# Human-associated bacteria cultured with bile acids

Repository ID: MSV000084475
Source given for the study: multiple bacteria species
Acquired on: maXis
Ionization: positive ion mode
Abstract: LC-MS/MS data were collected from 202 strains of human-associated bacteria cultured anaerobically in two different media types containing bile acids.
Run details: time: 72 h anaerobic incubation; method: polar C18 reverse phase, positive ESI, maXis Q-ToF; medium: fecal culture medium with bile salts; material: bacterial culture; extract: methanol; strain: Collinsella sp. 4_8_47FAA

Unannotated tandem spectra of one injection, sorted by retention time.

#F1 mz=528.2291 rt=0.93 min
m/z                   relative abundance
===========================================
85.026                4
86.095                8
97.029                8
115.040               6
155.084               3
182.119               4
200.129               24
201.134               3
210.113               8
211.058               3
218.140               9
228.124               17
246.134               100
247.138               17
378.175               3
464.215               5

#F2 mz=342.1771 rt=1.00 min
m/z                   relative abundance
===========================================
116.069               44
127.088               56
136.079               30
140.070               21
155.080               20
159.078               27
175.119               31
186.087               27
197.092               20
199.105               20
201.124               19
227.107               28
255.143               28
278.147               55
304.111               18
307.160               19
312.169               46
329.195               100

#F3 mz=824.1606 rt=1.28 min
m/z                   relative abundance
===========================================
95.013                3
132.101               12
136.060               3
157.135               6
203.139               11
204.141               5
415.990               3
513.695               3
540.014               4
622.030               100
623.031               12

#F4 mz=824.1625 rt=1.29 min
m/z                   relative abundance
===========================================
132.100               19
203.142               18
204.150               3
205.063               4
279.124               3
280.114               6
434.958               3
475.995               4
477.996               3
526.475               3
539.997               5
558.023               5
560.595               4
561.106               3
622.027               100
623.030               21
624.040               9
637.211               3

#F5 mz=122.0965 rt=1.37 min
m/z                   relative abundance
===========================================
77.037                50
79.053                70
80.051                6
84.931                8
95.046                7
99.949                6
102.045               8
103.053               84
104.058               28
105.044               6
105.070               100
105.091               3
106.072               9
107.070               6
118.062               5
119.063               7

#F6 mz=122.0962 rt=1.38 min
m/z                   relative abundance
===========================================
77.038                64
79.028                6
79.054                56
87.018                6
91.053                8
94.975                4
95.048                31
96.044                4
99.938                7
103.055               79
105.040               7
105.069               100
106.074               7
107.062               6

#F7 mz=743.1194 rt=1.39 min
m/z                   relative abundance
===========================================
105.068               21
122.095               22
152.055               6
231.075               4
242.204               4
267.955               4
295.167               3
323.172               4
384.788               3
480.990               3
483.168               3
540.005               9
580.590               3
622.026               100
623.027               14
624.034               4
644.008               4
653.160               3

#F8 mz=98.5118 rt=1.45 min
m/z                   relative abundance
===========================================
80.972                100
90.948                19

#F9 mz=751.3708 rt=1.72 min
m/z                   relative abundance
===========================================
129.052               13
163.058               12
244.166               28
325.124               10
337.967               12
384.009               15
451.158               13
518.926               11
532.032               11
535.060               12
548.989               11
565.124               11
585.720               11
589.358               12
604.797               17
729.933               14
748.281               17
751.377               100

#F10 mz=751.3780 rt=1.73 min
m/z                   relative abundance
===========================================
129.107               11
141.107               12
142.110               13
189.090               11
244.173               17
301.186               12
302.185               11
403.668               11
451.193               13
469.281               25
526.306               16
560.147               10
602.033               14
610.996               12
622.016               12
711.931               14
727.955               11
751.378               100

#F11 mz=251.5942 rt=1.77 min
m/z                   relative abundance
===========================================
106.071               10
109.099               9
114.092               11
116.071               21
120.081               100
120.992               11
124.992               11
125.023               10
138.136               12
143.102               9
160.062               14
161.073               13
163.026               10
187.916               10
194.172               10
201.006               10
229.023               11
232.868               10

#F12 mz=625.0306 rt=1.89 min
m/z                   relative abundance
===========================================
477.989               5
540.006               13
558.016               4
622.029               100
623.032               18

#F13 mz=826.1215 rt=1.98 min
m/z                   relative abundance
===========================================
188.071               29
205.097               8
622.030               100
623.033               11
624.036               4

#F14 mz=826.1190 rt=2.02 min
m/z                   relative abundance
===========================================
146.059               4
188.070               34
205.097               13
622.029               100
623.029               13

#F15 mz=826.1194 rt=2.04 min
m/z                   relative abundance
===========================================
146.059               5
188.071               36
189.074               6
205.097               13
622.028               100
623.032               15

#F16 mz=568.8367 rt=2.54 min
m/z                   relative abundance
===========================================
84.080                5
86.095                10
115.087               7
129.103               10
133.061               6
189.087               15
226.119               13
229.154               29
230.114               100
230.154               5
231.120               13
243.140               6
286.176               7
339.202               11
383.230               10
399.223               23
400.224               7
468.246               33

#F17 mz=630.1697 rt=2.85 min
m/z                   relative abundance
===========================================
86.098                15
129.056               9
153.018               14
177.057               12
219.149               10
303.088               100
304.091               21
305.094               10
325.070               19
331.068               21
331.102               44
341.035               8
395.068               8
465.142               8
476.118               67
477.118               7
483.112               15
503.089               8

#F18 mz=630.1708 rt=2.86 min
m/z                   relative abundance
===========================================
153.017               23
177.055               11
199.076               9
285.074               8
303.085               100
304.089               21
317.166               8
325.065               11
331.103               59
334.081               15
395.068               9
401.084               14
476.116               48
477.119               11
483.119               18
487.124               12
503.089               15
524.807               7

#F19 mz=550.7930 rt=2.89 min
m/z                   relative abundance
===========================================
136.076               17
183.148               10
211.146               13
213.090               14
215.138               8
217.130               16
218.135               9
230.114               100
231.118               24
235.143               9
245.135               13
263.135               17
337.228               12
338.231               9
361.191               9
365.224               20
366.214               10
399.205               15

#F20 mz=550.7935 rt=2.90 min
m/z                   relative abundance
===========================================
133.061               13
156.089               9
211.147               12
217.133               12
230.114               100
231.118               10
235.144               49
240.173               14
245.125               12
252.134               26
263.138               17
293.092               11
332.658               11
337.226               24
360.188               13
360.214               10
365.217               22
424.194               9

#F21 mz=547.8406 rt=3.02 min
m/z                   relative abundance
===========================================
86.095                55
128.058               12
181.129               12
183.159               13
209.097               18
229.101               14
231.173               29
247.142               14
282.892               14
327.692               35
328.181               19
362.214               24
362.718               29
376.217               100
376.720               13
418.772               30
432.756               19
489.295               16

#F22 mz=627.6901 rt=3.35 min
m/z                   relative abundance
===========================================
86.093                6
169.137               8
203.022               6
292.133               21
312.114               7
316.144               11
371.204               7
408.991               9
409.249               6
421.241               7
496.932               6
552.327               10
582.309               7
594.836               7
623.973               10
624.035               100
625.041               50
625.303               7

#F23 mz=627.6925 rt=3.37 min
m/z                   relative abundance
===========================================
90.978                7
136.076               23
185.162               7
202.126               7
231.168               8
246.125               8
272.009               7
377.113               8
421.176               8
435.100               7
459.753               7
542.007               23
568.089               7
607.031               6
619.258               6
623.034               7
624.036               100
625.037               12

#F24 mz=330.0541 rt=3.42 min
m/z                   relative abundance
===========================================
84.042                59
112.040               47
154.058               73
159.091               44
166.051               53
169.021               52
204.886               55
227.017               81
241.901               61
247.051               45
258.013               68
259.127               48
261.978               64
273.159               52
285.071               52
285.892               52
292.119               51
311.075               100

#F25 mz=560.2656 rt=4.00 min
m/z                   relative abundance
===========================================
119.053               5
155.089               5
206.090               4
219.097               6
222.893               4
229.988               6
242.011               5
310.793               5
337.253               5
378.037               6
399.176               5
423.782               8
479.214               6
484.249               5
505.881               5
506.244               7
558.239               14
560.260               100

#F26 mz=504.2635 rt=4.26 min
m/z                   relative abundance
===========================================
229.004               11
254.927               10
260.160               11
262.915               13
265.010               12
266.962               10
295.185               10
318.893               13
342.985               10
345.002               13
360.970               12
361.864               12
363.080               13
371.252               12
398.977               11
423.159               13
463.054               12
504.260               100

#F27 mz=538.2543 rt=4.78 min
m/z                   relative abundance
===========================================
80.949                8
84.958                14
121.996               10
133.061               8
138.053               8
184.074               11
185.077               13
206.935               8
325.943               9
352.835               11
442.986               15
443.279               11
447.242               8
502.240               11
520.234               24
522.253               9
529.280               10
538.250               100

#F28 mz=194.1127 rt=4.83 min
m/z                   relative abundance
===========================================
84.960                6
95.048                7
105.032               9
107.049               96
115.006               7
116.929               11
118.922               11
135.042               100
135.962               10
136.929               9
147.033               8
154.942               8
170.915               6
179.095               14
188.921               8
194.117               8

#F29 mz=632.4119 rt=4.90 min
m/z                   relative abundance
===========================================
245.154               4
337.257               4
355.265               100
356.268               26
357.271               5
373.274               23
374.279               6
431.278               6
447.242               16
448.249               4
465.252               23
466.256               7
483.262               5

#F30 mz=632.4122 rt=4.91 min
m/z                   relative abundance
===========================================
337.250               3
355.263               100
356.267               21
357.268               3
373.272               14
374.278               4
410.257               3
431.276               8
447.241               17
448.248               6
465.253               27
466.255               10
483.262               6

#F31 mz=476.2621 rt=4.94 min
m/z                   relative abundance
===========================================
161.127               5
189.128               5
199.150               6
214.061               5
254.213               5
355.263               100
356.267               37
357.272               5
373.282               5
386.702               5
411.222               10
429.196               5
429.223               5
432.285               14
447.242               54
448.246               23
465.249               51
466.255               14

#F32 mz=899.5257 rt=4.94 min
m/z                   relative abundance
===========================================
82.945                5
136.077               4
355.266               12
356.269               4
373.277               5
431.276               17
432.278               6
453.260               12
454.273               6
489.234               100
490.245               17
491.236               40
492.238               14
545.210               4
660.312               3
855.530               5
862.543               5
897.511               6

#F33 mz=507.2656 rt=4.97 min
m/z                   relative abundance
===========================================
135.053               16
211.156               18
254.209               20
261.187               19
262.108               15
355.266               100
356.261               14
372.162               16
373.281               17
373.672               15
374.280               28
409.178               38
427.216               14
428.194               28
445.184               19
447.236               38
465.259               28
505.198               18

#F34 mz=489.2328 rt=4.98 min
m/z                   relative abundance
===========================================
80.950                21
134.959               10
161.099               11
214.878               9
239.177               10
318.803               9
327.109               11
339.159               10
352.055               13
387.207               10
410.871               10
429.232               18
447.240               49
453.261               27
454.258               39
456.234               14
465.251               100
489.235               14

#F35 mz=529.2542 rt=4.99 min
m/z                   relative abundance
===========================================
200.154               15
227.176               15
236.903               10
286.143               11
297.116               10
361.066               17
367.797               13
367.952               9
380.182               11
401.060               9
414.151               14
431.277               100
432.282               17
445.690               12
448.252               11
458.244               16
465.257               14
490.290               10

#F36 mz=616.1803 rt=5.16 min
m/z                   relative abundance
===========================================
85.009                16
125.095               17
189.965               17
196.935               19
243.022               16
270.925               16
287.947               27
309.951               16
326.173               19
350.819               16
393.975               50
395.980               20
415.982               25
456.001               27
473.912               16
477.984               26
540.008               100
557.168               47

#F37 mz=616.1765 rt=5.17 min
m/z                   relative abundance
===========================================
118.914               15
168.997               16
226.973               18
288.934               17
374.039               15
393.965               28
396.892               15
396.980               15
413.975               18
454.995               16
455.985               34
475.991               20
478.002               34
540.004               66
557.169               47
558.011               34
558.158               16
616.175               100

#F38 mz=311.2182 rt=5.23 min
m/z                   relative abundance
===========================================
81.034                16
86.059                11
124.075               13
145.074               10
156.077               12
193.123               12
195.099               10
204.935               12
209.123               11
215.098               11
218.868               19
225.944               16
237.065               17
240.064               11
243.855               11
244.860               12
309.166               11
311.220               100

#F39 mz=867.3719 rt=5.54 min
m/z                   relative abundance
===========================================
119.046               5
155.120               6
268.203               5
292.898               4
435.156               5
453.171               100
453.254               6
454.172               32
455.186               13
456.149               5
473.368               7
520.701               4
655.078               5
711.006               5
718.999               5
762.097               5
770.385               5
774.760               5

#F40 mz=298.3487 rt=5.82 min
m/z                   relative abundance
===========================================
84.961                4
102.127               13
117.998               3
152.950               5
160.972               4
170.926               5
186.221               87
187.217               13
200.974               5
212.865               5
214.914               10
224.035               4
228.913               4
263.837               6
270.882               3
287.984               4
292.930               5
298.348               100

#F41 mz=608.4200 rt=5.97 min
m/z                   relative abundance
===========================================
135.117               4
163.147               3
215.180               4
321.261               5
339.271               6
357.279               100
358.285               25
359.285               3
403.268               6
412.272               6
431.249               15
432.252               5
449.257               19
450.263               6
467.268               11
468.267               3

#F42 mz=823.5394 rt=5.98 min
m/z                   relative abundance
===========================================
357.274               10
415.311               7
416.283               7
431.255               28
432.273               8
433.242               6
437.192               13
437.266               6
447.232               5
449.264               17
450.253               11
467.265               32
468.282               10
609.380               8
627.387               10
627.899               13
629.904               5
823.539               100

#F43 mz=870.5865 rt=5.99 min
m/z                   relative abundance
===========================================
216.061               11
255.214               15
306.277               10
337.275               100
338.273               16
357.278               17
447.167               12
460.280               20
465.226               10
473.238               22
474.240               32
475.239               57
476.247               23
478.296               66
479.298               20
618.462               10
627.894               18
839.523               15

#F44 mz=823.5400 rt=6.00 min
m/z                   relative abundance
===========================================
357.291               4
415.281               5
431.246               7
432.252               5
434.258               4
437.188               4
437.255               3
449.251               5
467.264               7
533.291               4
627.396               15
627.893               11
628.391               3
628.909               3
708.156               3
715.089               4
759.866               4
823.542               100

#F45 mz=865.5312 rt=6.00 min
m/z                   relative abundance
===========================================
80.947                23
82.942                10
84.048                7
136.079               6
337.211               8
337.275               30
357.287               11
435.163               7
437.265               14
473.240               100
474.241               48
475.238               44
476.233               15
478.296               19
507.686               6
627.891               15
824.544               7
825.540               8

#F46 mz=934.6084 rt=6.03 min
m/z                   relative abundance
===========================================
86.096                4
104.107               24
410.334               4
428.201               4
441.354               4
450.238               4
483.249               31
484.251               11
504.761               4
522.120               4
539.308               10
539.839               4
540.164               4
542.323               100
543.324               30
544.330               14
809.531               5
839.538               6

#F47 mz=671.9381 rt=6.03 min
m/z                   relative abundance
===========================================
184.073               12
280.139               12
289.155               12
357.286               19
386.114               11
413.245               12
415.274               14
432.098               13
437.266               11
449.258               18
473.197               15
475.791               100
476.293               37
476.789               11
477.289               15
520.330               15
521.341               15
546.129               12

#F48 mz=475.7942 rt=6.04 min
m/z                   relative abundance
===========================================
80.948                30
82.944                31
140.072               27
184.073               50
240.097               23
250.102               20
280.154               34
319.190               36
337.208               21
337.272               19
415.276               44
431.241               40
432.240               37
437.274               24
438.263               28
449.256               100
467.276               24
475.787               21

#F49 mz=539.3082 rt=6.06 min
m/z                   relative abundance
===========================================
86.093                9
104.106               29
164.991               6
249.113               6
280.150               11
283.261               6
337.276               11
364.077               6
415.287               10
419.203               6
422.252               6
458.020               7
480.780               6
483.249               100
484.247               14
484.324               7
486.943               6
499.180               8

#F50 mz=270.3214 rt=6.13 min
m/z                   relative abundance
===========================================
84.963                24
95.083                26
139.032               38
148.901               27
155.824               28
169.017               30
169.991               27
176.023               26
181.034               30
184.202               39
186.221               100
187.230               45
188.928               38
191.882               32
212.129               26
225.057               21
231.077               38
250.067               31

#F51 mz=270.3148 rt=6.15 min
m/z                   relative abundance
===========================================
84.960                12
89.939                6
102.129               10
107.059               9
116.974               6
137.987               8
155.971               7
164.930               9
178.956               9
186.230               23
192.911               7
200.968               7
213.130               9
221.001               9
230.892               8
231.048               7
254.246               6
270.318               100

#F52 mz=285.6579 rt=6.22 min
m/z                   relative abundance
===========================================
113.035               38
158.977               44
167.045               53
180.959               45
184.072               97
186.225               48
202.903               41
214.169               42
222.996               43
225.105               57
226.018               38
233.907               63
243.054               45
243.139               100
246.980               60
249.183               38
277.147               49
283.111               43

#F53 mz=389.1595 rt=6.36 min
m/z                   relative abundance
===========================================
91.054                59
169.996               9
211.022               16
212.028               8
229.036               33
230.040               9
247.045               100
248.041               12
254.068               8
256.071               9
269.042               13
270.050               8
287.055               56
289.051               15
293.131               10
323.039               7
323.075               37
324.085               17

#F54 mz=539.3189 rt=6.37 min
m/z                   relative abundance
===========================================
83.082                6
86.057                6
97.100                7
138.908               7
184.072               11
184.175               7
197.117               7
224.884               7
225.055               6
256.110               7
284.264               7
300.286               7
323.208               7
340.325               6
394.249               6
410.253               6
468.087               6
539.322               100

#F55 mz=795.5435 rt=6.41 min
m/z                   relative abundance
===========================================
80.948                12
99.987                10
184.077               11
201.116               9
268.936               11
343.305               10
389.206               11
454.165               9
457.904               9
459.334               9
518.502               9
563.568               11
633.151               9
643.750               10
672.008               9
681.999               10
705.310               10
795.551               100

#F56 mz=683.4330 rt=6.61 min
m/z                   relative abundance
===========================================
80.950                11
109.025               10
115.964               9
149.044               9
167.075               8
216.919               9
225.069               9
310.787               10
337.193               9
368.133               10
374.131               13
451.189               9
515.074               11
526.345               9
540.353               12
546.348               9
612.510               12
683.432               100

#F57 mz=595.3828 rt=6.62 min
m/z                   relative abundance
===========================================
142.938               5
147.972               5
157.078               6
175.149               7
184.885               8
226.180               6
228.077               7
291.214               6
311.294               5
319.220               4
321.859               5
345.251               5
455.338               4
519.332               6
524.280               5
554.848               6
593.383               10
595.378               100

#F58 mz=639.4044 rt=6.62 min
m/z                   relative abundance
===========================================
79.054                11
82.943                10
165.092               12
184.983               12
185.075               11
271.155               12
294.144               12
333.083               18
361.189               10
362.243               10
399.255               15
404.915               11
423.024               14
565.352               10
581.020               10
599.208               12
637.111               18
639.408               100

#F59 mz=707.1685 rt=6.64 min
m/z                   relative abundance
===========================================
101.059               4
119.953               4
132.998               4
147.102               4
148.955               4
184.074               100
185.075               14
192.009               4
328.172               4
344.139               4
357.164               4
371.040               4
568.971               5
596.153               4
605.162               5
610.189               4
705.478               4
707.172               29

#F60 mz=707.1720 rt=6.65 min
m/z                   relative abundance
===========================================
125.006               5
126.051               4
184.074               100
184.883               5
185.076               7
204.021               4
226.060               4
267.000               6
286.002               5
287.013               4
314.774               5
357.172               4
371.189               4
403.287               6
525.697               4
694.456               4
695.249               5
707.169               62
